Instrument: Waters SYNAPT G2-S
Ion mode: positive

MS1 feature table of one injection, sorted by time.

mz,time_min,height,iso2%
629.341,14.05,2.3e3,-
337.276,14.05,1.8e3,-
645.313,14.05,7.4e2,-
588.505,14.05,7.4e2,-
591.501,14.05,7.1e2,-
252.198,14.05,6.1e2,-
639.501,14.05,4.9e2,-
919.480,14.05,4.9e2,-
344.302,14.05,4.8e2,-
857.521,14.09,1.1e4,-
881.521,14.09,1.1e4,-
923.511,14.09,3.5e3,-
651.539,14.09,3.3e3,-
899.506,14.09,2.6e3,-
384.337,14.09,1.2e3,-
794.692,14.09,9.8e2,-
925.545,14.09,8.4e2,-
831.504,14.09,7.4e2,-
831.594,14.09,6.0e2,-
281.251,14.09,5.2e2,-
343.231,14.09,5.1e2,-
812.545,14.12,2.5e3,-
649.524,14.12,2.1e3,-
833.515,14.12,9.9e2,-
613.526,14.12,8.8e2,-
933.549,14.12,6.6e2,-
613.488,14.12,5.9e2,-
922.775,14.12,5.8e2,-
310.313,14.12,4.8e2,-
932.625,14.12,4.6e2,-
901.716,14.12,4.4e2,-
883.535,14.16,6.4e3,-
909.550,14.16,6.3e3,-
341.308,14.16,2.0e3,-
834.531,14.16,1.1e3,-
637.522,14.16,9.5e2,-
822.533,14.16,7.8e2,-
254.214,14.16,7.3e2,-
905.517,14.16,7.0e2,-
629.484,14.16,5.7e2,-
879.495,14.16,5.4e2,-
150.114,14.16,5.4e2,-
468.376,14.16,5.3e2,-
945.492,14.16,5.2e2,-
844.610,14.16,5.0e2,-
368.428,14.16,4.8e2,-
657.515,14.16,4.8e2,-
575.508,14.19,8.6e4,14
627.538,14.19,3.4e4,-
629.550,14.19,5.0e3,-
873.495,14.19,3.9e3,24
925.525,14.19,2.0e3,45
587.507,14.19,1.8e3,-
550.495,14.19,1.5e3,-
771.623,14.19,9.2e2,-
880.598,14.19,8.5e2,-
796.524,14.19,8.4e2,-
817.500,14.19,8.4e2,-
340.296,14.19,7.4e2,-
950.814,14.19,6.5e2,-
943.698,14.19,6.2e2,-
869.728,14.19,6.1e2,-
494.393,14.19,5.8e2,-
955.762,14.19,4.5e2,-
619.531,14.19,4.3e2,-
884.610,14.19,4.3e2,-
601.522,14.25,4.1e4,14
858.525,14.25,6.2e3,20
383.334,14.25,3.9e3,-
885.553,14.25,3.7e3,23
737.516,14.25,2.1e3,25
836.548,14.25,2.1e3,-
925.514,14.25,1.9e3,-
835.535,14.25,1.5e3,-
696.582,14.25,1.4e3,-
760.516,14.25,1.4e3,-
963.806,14.25,1.2e3,-
904.595,14.25,1.0e3,-
950.802,14.25,8.0e2,-
769.504,14.25,7.3e2,-
965.816,14.25,6.9e2,-
949.517,14.25,6.9e2,-
653.554,14.25,6.9e2,-
740.643,14.25,6.9e2,-
787.592,14.25,6.8e2,-
124.966,14.25,6.6e2,-
367.339,14.25,6.4e2,-
909.716,14.25,6.2e2,-
848.504,14.25,5.8e2,-
903.512,14.25,5.7e2,-
644.538,14.25,5.4e2,-
766.661,14.28,3.3e3,23
884.540,14.28,3.0e3,-
182.192,14.28,1.6e3,-
551.504,14.28,1.3e3,-
282.282,14.28,1.0e3,-
929.747,14.28,1.0e3,-
900.519,14.28,8.2e2,-
369.354,14.28,7.7e2,-
505.394,14.28,7.0e2,-
